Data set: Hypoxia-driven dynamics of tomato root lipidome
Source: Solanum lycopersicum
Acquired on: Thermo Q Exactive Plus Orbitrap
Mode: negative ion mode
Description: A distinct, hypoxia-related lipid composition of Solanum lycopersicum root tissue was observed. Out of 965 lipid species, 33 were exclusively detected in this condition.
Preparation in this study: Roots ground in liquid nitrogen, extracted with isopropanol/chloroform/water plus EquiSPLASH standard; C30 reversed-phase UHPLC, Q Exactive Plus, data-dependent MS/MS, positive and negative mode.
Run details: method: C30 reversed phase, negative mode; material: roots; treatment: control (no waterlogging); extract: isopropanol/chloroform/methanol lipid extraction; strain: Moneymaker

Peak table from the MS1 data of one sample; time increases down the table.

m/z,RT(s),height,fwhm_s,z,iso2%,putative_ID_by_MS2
113.9249,8,8.0e5,12,-,-,
100.9245,8,6.0e5,7,-,-,
132.9222,10,4.4e6,10,-,-,
100.9321,13,2.7e6,3,-,-,
113.9249,18,6.5e5,12,-,-,
100.9321,21,2.8e6,11,-,-,
116.9196,26,1.1e6,4,-,-,
132.9221,28,3.9e6,3,-,-,
113.9249,29,6.5e5,4,-,-,
100.9321,31,2.5e6,2,-,-,
132.9222,31,3.8e6,3,-,-,
113.9249,31,6.4e5,1,-,-,
132.9221,38,3.7e6,6,-,-,
142.9278,38,6.7e5,6,-,-,
100.9321,40,2.4e6,10,-,-,
132.9222,43,3.6e6,7,-,-,
116.9271,49,7.1e6,15,-,-,
142.9278,49,7.8e5,14,-,-,
113.9249,49,6.6e5,6,-,-,
134.8934,49,3.7e6,4,-,-,
100.9321,49,2.7e6,7,-,-,
136.8904,49,1.2e6,4,-,-,
179.8914,49,1.0e6,2,-,-,
163.8963,49,9.0e5,4,-,-,
319.0283,51,8.6e5,5,-,-,
112.9842,53,3.7e7,13,1,1,
241.0118,53,9.1e6,8,-,-,
279.0722,53,6.9e6,13,1,2,
251.0408,53,6.6e6,10,-,-,
269.0435,53,5.8e6,10,-,-,
219.0142,53,4.9e6,13,1,2,
102.9554,53,3.2e6,8,-,-,
180.9722,53,3.1e6,8,-,-,
243.0089,53,2.9e6,8,-,-,
208.9853,53,1.8e6,10,-,-,
271.0406,53,1.8e6,8,1,-,
233.0664,53,1.6e6,13,1,-,
173.0082,53,1.6e6,13,-,-,
312.1243,53,1.6e6,13,1,-,
248.9604,53,1.2e6,8,-,-,
104.9524,53,1.2e6,8,-,-,
328.1191,53,1.0e6,11,1,-,
129.0180,53,9.9e5,13,1,-,
491.1408,53,9.3e5,11,1,-,Gaultherin; C19H26O12 [M+HCOO]-
129.0544,53,8.5e5,14,-,-,
142.9974,53,8.3e5,11,-,-,
348.1009,53,8.2e5,6,1,34,
118.9294,53,8.1e5,10,-,-,
358.1298,53,8.0e5,13,-,-,C19H20NO6-
264.9345,53,7.6e5,8,-,-,
196.9463,53,7.5e5,10,-,-,
170.9433,53,7.2e5,6,-,-,
205.0348,53,7.0e5,10,-,-,
238.9315,53,6.8e5,6,-,-,
325.0930,53,6.7e5,8,-,-,
364.0959,53,5.8e5,6,-,-,
342.0878,54,5.2e6,11,1,4,C12H16N5O5S-
332.0592,54,3.5e6,8,1,34,
134.0459,54,8.8e5,13,1,-,
226.9960,54,6.6e5,10,-,-,
358.0829,54,6.6e5,10,-,-,
137.0232,59,1.4e7,8,1,-,
128.9583,59,7.1e6,13,-,-,
171.1017,59,2.4e6,8,1,-,
173.0810,59,2.0e6,13,1,-,
187.0968,59,1.9e6,8,1,-,
196.0244,59,1.3e6,11,-,-,
203.1282,59,9.7e5,8,1,-,
181.0498,59,8.8e5,8,-,-,
281.0456,59,8.3e5,13,1,-,
228.1601,59,7.4e5,8,-,-,
121.0281,61,1.9e7,8,1,-,
158.9744,61,1.5e7,24,1,1,
315.1273,61,5.1e6,10,1,6,
185.0811,61,2.6e6,6,1,-,
145.0858,61,2.1e6,8,1,-,
159.9746,61,1.7e6,24,1,-,
144.0443,61,1.3e6,8,-,-,
211.0970,61,1.3e6,6,-,-,
242.1760,61,1.2e6,5,-,-,
481.2291,61,9.1e5,8,1,-,C21H37O12-
327.2178,61,8.3e5,10,1,-,
241.0868,61,7.9e5,6,-,-,
201.1126,61,7.4e5,6,-,-,
151.0390,61,7.1e5,10,1,-,
131.0701,61,7.1e5,8,-,-,
156.9800,61,7.1e5,24,-,-,
215.1284,61,6.8e5,8,-,-,
347.0596,61,6.5e5,11,1,-,
175.0967,61,6.3e5,6,-,-,
325.2021,62,1.3e6,10,1,-,C18H29O5-
329.2335,62,1.1e6,10,1,-,
159.1016,62,9.2e5,11,-,-,
138.0184,62,8.9e5,10,-,-,
221.0815,64,3.5e6,10,1,-,
173.1174,64,1.2e6,11,1,-,
253.1444,65,8.3e5,13,1,-,C14H21O4-
265.1479,69,7.4e7,5,1,4,
293.1759,69,5.3e7,6,1,2,
559.3309,69,4.8e6,5,-,-,
407.1687,69,4.1e6,10,1,3,
339.1813,69,3.3e6,6,1,-,C18H27O6-
309.2072,69,2.8e6,8,1,-,
587.3591,69,2.7e6,6,-,-,
267.1602,69,2.4e6,6,1,-,
571.3673,69,1.9e6,5,-,-,
236.1052,69,1.6e6,6,1,-,
681.2977,69,1.6e6,8,1,-,
453.1587,69,1.3e6,6,1,-,
187.1331,69,1.2e6,10,1,-,
221.1541,69,1.2e6,6,1,-,
309.1709,69,1.1e6,8,1,-,
438.0988,69,9.3e5,6,1,-,
141.0909,69,8.0e5,6,-,-,
571.2548,69,8.0e5,6,1,-,
220.1462,69,7.4e5,6,-,-,
329.1525,69,5.9e5,6,-,-,
277.1842,70,1.4e7,7,1,5,
179.1068,70,3.8e6,8,1,-,
239.1286,70,2.6e6,7,1,-,
311.2229,70,1.9e6,10,1,-,
251.1651,70,1.1e6,8,1,-,
297.1530,70,7.0e5,5,-,-,
116.9057,72,1.4e7,8,1,98,
197.8072,72,5.6e6,7,-,-,
120.8998,72,4.5e6,8,-,-,
195.8101,72,4.5e6,7,-,-,
199.8043,72,2.6e6,7,-,-,
134.8934,72,2.6e6,11,-,-,
319.8170,72,1.2e6,8,1,93,
163.8392,72,9.5e5,8,-,-,
165.8363,72,8.9e5,8,-,-,
136.8904,72,7.7e5,11,-,-,
255.8221,72,7.4e5,8,-,-,
207.8361,72,6.8e5,6,-,-,
201.8013,72,6.0e5,7,-,-,
291.2000,74,2.8e6,8,1,-,
508.1798,74,1.4e6,8,1,5,
440.1925,74,7.5e5,6,1,-,C21H30NO9-
205.8390,74,7.3e5,8,-,-,
257.8191,74,6.9e5,8,-,-,
311.1687,74,6.4e5,11,1,-,
174.9552,78,9.5e5,63,-,-,
121.0281,80,7.1e5,25,-,-,
142.9278,80,7.1e5,14,-,-,
134.8934,83,7.7e5,47,-,-,
302.0463,88,5.9e5,19,1,-,
100.9321,91,3.6e6,29,-,-,
113.9248,91,8.4e5,11,-,-,
305.2156,92,1.2e6,41,-,-,
293.1793,94,1.0e7,7,1,4,
132.9222,94,6.1e6,28,-,-,
118.9228,94,7.9e5,25,-,-,
115.9193,100,2.0e7,488,-,-,
100.9321,100,4.6e6,10,-,-,
116.9195,100,2.2e6,117,-,-,
117.9273,100,1.3e6,87,-,-,
116.9271,105,1.1e7,361,1,1,
100.9321,105,4.1e6,6,-,-,
145.9224,105,2.3e6,438,1,-,
159.9745,105,1.2e6,27,-,-,
117.9349,105,6.2e5,94,-,-,
144.9222,106,2.0e7,440,-,-,
132.9221,106,6.3e6,20,-,-,
193.9259,106,3.5e6,493,-,-,
142.9278,106,1.1e6,50,-,-,
149.9357,106,8.8e5,143,1,-,
100.9245,106,6.0e5,30,-,-,
117.9177,106,5.9e5,40,-,-,
113.9248,107,9.9e5,20,-,-,
100.9321,111,3.6e6,29,-,-,
189.9203,112,3.0e6,282,-,-,
132.9222,123,4.5e6,40,-,-,
564.3306,123,1.6e6,31,1,5,LPC 18:2; C26H50NO7P [M+HCOO]-
113.9249,123,6.6e5,9,-,-,
118.9238,125,6.2e5,3,-,-,
476.2781,129,2.0e6,27,1,-,LPE 18:2; C23H44NO7P [M-H]-
113.9249,130,6.5e5,9,-,-,
173.9252,135,1.0e6,109,-,-,
145.9300,135,1.1e6,285,-,-,
142.9278,135,8.0e5,10,-,-,
118.9228,135,7.1e5,14,-,-,
257.9084,135,6.4e5,59,-,-,
194.9235,141,8.9e5,433,-,-,
142.9278,145,7.1e5,4,-,-,
113.9249,148,6.9e5,18,-,-,
142.9278,154,7.3e5,14,-,-,
113.9249,154,5.9e5,6,-,-,
118.9228,155,5.9e5,6,1,-,
118.9231,158,5.9e5,6,-,-,
540.3306,163,1.9e6,22,1,6,
132.9221,168,4.2e6,13,-,-,
100.9321,168,2.7e6,13,-,-,
452.2782,168,2.7e6,22,1,4,
113.9248,170,6.7e5,11,-,-,
573.3901,176,1.2e6,29,1,7,
142.9278,177,8.3e5,26,-,-,
117.9349,181,5.9e5,31,-,-,
485.3377,183,2.4e6,25,1,4,
113.9248,184,7.6e5,13,-,-,
100.9321,185,2.9e6,11,-,-,
142.9278,186,8.2e5,11,-,-,
116.9196,187,1.3e6,3,-,-,
554.3461,191,8.3e5,13,1,8,
265.1809,193,6.5e5,16,1,-,C16H25O3-
219.1749,194,1.1e7,16,1,1,
132.9221,195,4.9e6,29,-,-,
100.9321,195,3.0e6,4,-,-,
192.9281,195,2.2e6,470,-,-,
113.9248,200,7.4e5,11,-,-,
100.9321,201,2.8e6,9,-,-,
466.2937,201,7.1e5,26,1,4,LPE 17:0; C22H46NO7P [M-H]-
142.9278,208,8.4e5,16,-,-,
132.9221,212,4.8e6,14,-,-,
134.8933,213,6.2e5,5,-,-,
113.9248,214,7.2e5,7,-,-,
142.9278,218,8.6e5,9,-,-,
142.9278,222,8.5e5,3,-,-,
132.9221,225,5.1e6,21,1,-,
100.9321,225,3.1e6,21,-,-,
199.8503,225,7.5e5,185,-,-,
113.9248,225,7.5e5,14,-,-,
117.9349,227,6.2e5,12,-,-,
100.9321,228,3.0e6,2,-,-,
142.9278,228,8.7e5,9,-,-,
100.9321,232,2.8e6,7,-,-,
132.9221,238,4.7e6,6,-,-,
100.9321,238,3.1e6,9,-,-,
303.8984,238,1.1e6,184,-,-,
142.9278,238,8.6e5,9,-,-,
149.9357,238,8.2e5,111,-,-,
113.9248,238,6.9e5,9,-,-,
142.9278,243,7.7e5,3,-,-,
132.9221,245,4.7e6,12,1,-,
113.9249,245,7.1e5,8,-,-,
142.9278,245,8.6e5,18,-,-,
113.9248,254,7.1e5,8,-,-,
132.9221,262,4.7e6,9,-,-,
100.9321,273,3.3e6,21,-,-,
116.9195,273,1.9e6,10,-,-,
142.9278,274,9.3e5,20,-,-,
113.9248,274,7.6e5,3,-,-,
117.9349,274,6.9e5,46,-,-,
134.8933,274,5.9e5,4,-,-,
116.9196,280,1.4e6,2,-,-,
113.9248,281,7.5e5,8,-,-,
142.9278,283,7.5e5,3,-,-,
116.9196,284,1.3e6,2,-,-,
142.9278,286,8.5e5,3,-,-,
113.9248,286,8.2e5,3,-,-,
117.9349,286,7.4e5,7,-,-,
100.9321,289,3.3e6,20,-,-,
113.9248,289,7.9e5,5,-,-,
132.9221,289,5.4e6,28,-,-,
113.9248,293,7.4e5,3,-,-,
158.9744,294,1.1e7,25,-,-,
424.1559,296,9.4e5,21,1,5,
113.9248,298,7.3e5,9,-,-,
100.9321,307,3.4e6,3,-,-,
142.9278,307,8.9e5,8,-,-,
113.9248,307,8.1e5,7,-,-,
117.9349,307,7.4e5,7,-,-,
117.9349,310,7.8e5,2,-,-,
132.9221,312,5.5e6,33,-,-,
100.9321,312,3.3e6,8,-,-,
118.9228,312,8.6e5,113,-,-,
113.9248,312,7.9e5,8,-,-,
113.9248,318,7.5e5,9,-,-,
100.9321,325,3.0e6,9,-,-,
117.9349,325,7.4e5,7,-,-,
113.9248,327,7.1e5,14,-,-,
149.9357,332,7.1e5,44,-,-,
100.9321,332,2.8e6,9,-,-,
117.9349,333,7.6e5,9,-,-,
132.9221,338,4.8e6,39,-,-,
100.9322,343,2.7e6,4,-,-,
142.9278,345,7.7e5,14,-,-,
100.9321,346,2.8e6,10,-,-,
113.9248,350,6.5e5,7,-,-,
100.9321,354,3.1e6,4,-,-,
117.9349,354,7.1e5,4,-,-,
116.9196,355,1.5e6,2,-,-,
100.9321,357,2.6e6,3,-,-,
142.9278,360,7.9e5,11,-,-,
117.9349,360,7.2e5,5,-,-,
113.9248,360,7.0e5,7,-,-,
113.9249,366,6.6e5,6,-,-,
400.1558,368,1.5e6,20,1,-,
355.1582,368,7.3e5,19,1,2,
158.9744,369,1.4e7,22,-,-,
156.9799,369,7.5e5,23,1,12,
149.9357,369,7.2e5,40,-,-,
117.9349,369,7.1e5,10,-,-,
142.9278,375,7.3e5,13,-,-,
113.9248,375,6.9e5,10,-,-,
117.9351,375,6.1e5,4,-,-,
142.9278,381,7.0e5,8,-,-,
100.9321,385,3.1e6,7,-,-,
132.9222,386,4.9e6,20,-,-,
426.1716,386,7.8e5,9,-,-,
113.9248,386,7.4e5,15,-,-,
116.9196,387,1.3e6,2,-,-,
132.9221,388,4.8e6,3,-,-,
117.9349,389,8.0e5,18,-,-,
142.9278,394,6.8e5,2,-,-,
116.9196,394,1.4e6,2,-,-,
117.9349,396,7.6e5,4,-,-,
142.9278,397,7.9e5,3,-,-,
142.9278,400,7.9e5,2,-,-,
113.9248,401,7.1e5,6,-,-,
132.9221,402,5.2e6,14,-,-,
117.9349,402,8.6e5,13,-,-,
100.9321,403,3.2e6,6,-,-,
142.9278,405,8.0e5,5,-,-,
113.9248,405,8.0e5,5,-,-,
132.9221,407,5.2e6,7,-,-,
100.9321,407,3.3e6,4,-,-,
142.9278,407,8.0e5,13,-,-,
118.9228,407,7.3e5,53,-,-,
149.9357,407,6.5e5,13,-,-,
116.9196,407,1.6e6,2,-,-,
113.9248,409,7.4e5,5,-,-,
117.9349,410,8.6e5,5,-,-,
113.9248,418,7.6e5,7,-,-,
100.9321,420,3.3e6,15,-,-,
117.9349,420,9.1e5,6,-,-,
142.9278,420,7.5e5,10,-,-,
113.9249,420,7.8e5,7,-,-,
117.9349,423,7.9e5,4,-,-,
100.9321,428,2.9e6,7,-,-,
117.9349,428,9.2e5,5,-,-,
113.9248,428,6.7e5,4,-,-,
142.9278,431,7.9e5,3,-,-,
117.9349,434,7.7e5,7,-,-,
113.9248,435,6.6e5,7,-,-,
117.9349,439,8.1e5,5,-,-,
117.9349,441,9.7e5,3,-,-,
113.9248,441,8.6e5,7,-,-,
132.9221,442,5.6e6,10,-,-,
149.9357,442,6.3e5,75,-,-,
100.9321,445,3.7e6,16,-,-,
117.9349,445,1.0e6,4,-,-,
117.9274,449,8.8e5,4,-,-,
100.9321,452,3.9e6,8,-,-,
142.9278,452,9.6e5,27,-,-,
158.9744,453,1.1e7,69,-,-,
116.9271,453,8.8e6,36,-,-,
132.9221,453,6.4e6,10,-,-,
116.9195,453,2.1e6,97,-,-,
117.9273,453,1.1e6,109,-,-,
113.9248,453,9.5e5,8,-,-,
117.9349,453,1.0e6,13,-,-,
133.9223,454,7.8e5,354,-,-,
113.9248,457,7.6e5,4,-,-,
118.9242,459,6.3e5,2,-,-,
132.9222,463,4.9e6,4,-,-,
100.9321,463,3.0e6,4,-,-,
212.9102,463,1.9e6,131,-,-,
113.9248,463,7.4e5,10,-,-,
117.9349,464,8.8e5,14,-,-,
132.9222,465,5.0e6,12,-,-,
100.9321,465,3.1e6,8,-,-,
142.9278,469,7.6e5,11,-,-,
117.9349,475,8.3e5,4,-,-,
113.9248,478,7.6e5,5,-,-,
142.9278,478,7.2e5,11,-,-,
117.9349,481,8.4e5,3,-,-,
132.9221,482,5.2e6,16,-,-,
113.9248,484,7.0e5,9,-,-,
100.9321,487,3.2e6,18,-,-,
117.9349,492,8.8e5,9,-,-,
132.9222,493,4.9e6,8,-,-,
113.9248,493,6.8e5,9,-,-,
100.9321,497,3.2e6,13,-,-,
159.9745,497,2.0e6,78,-,-,
117.9349,499,8.8e5,6,-,-,
116.9196,504,1.5e6,2,-,-,
142.9278,504,6.2e5,8,-,-,
113.9250,505,6.1e5,4,-,-,
116.9196,509,1.4e6,3,-,-,
158.9744,513,1.6e7,77,1,-,
132.9221,514,5.9e6,19,-,-,
100.9321,514,3.6e6,19,-,-,
113.9248,514,8.5e5,18,-,-,
156.9799,514,8.2e5,74,-,-,
142.9278,514,7.6e5,6,1,-,
117.9349,514,1.1e6,19,-,-,
142.9278,518,8.1e5,4,-,-,
142.9278,522,7.3e5,5,-,-,
536.3721,524,2.3e6,7,1,6,
789.4796,525,1.8e6,6,1,13,
736.4925,525,9.6e5,7,1,13,C41H72NO8P [M-H]-
409.3112,526,2.5e6,12,1,5,
200.8582,528,7.6e5,45,-,-,
113.9248,529,7.0e5,6,-,-,
117.9349,532,9.8e5,9,-,-,
116.9196,533,1.5e6,2,-,-,
100.9321,537,3.7e6,11,-,-,
212.9103,537,1.9e6,46,-,-,
100.9321,539,3.6e6,9,-,-,
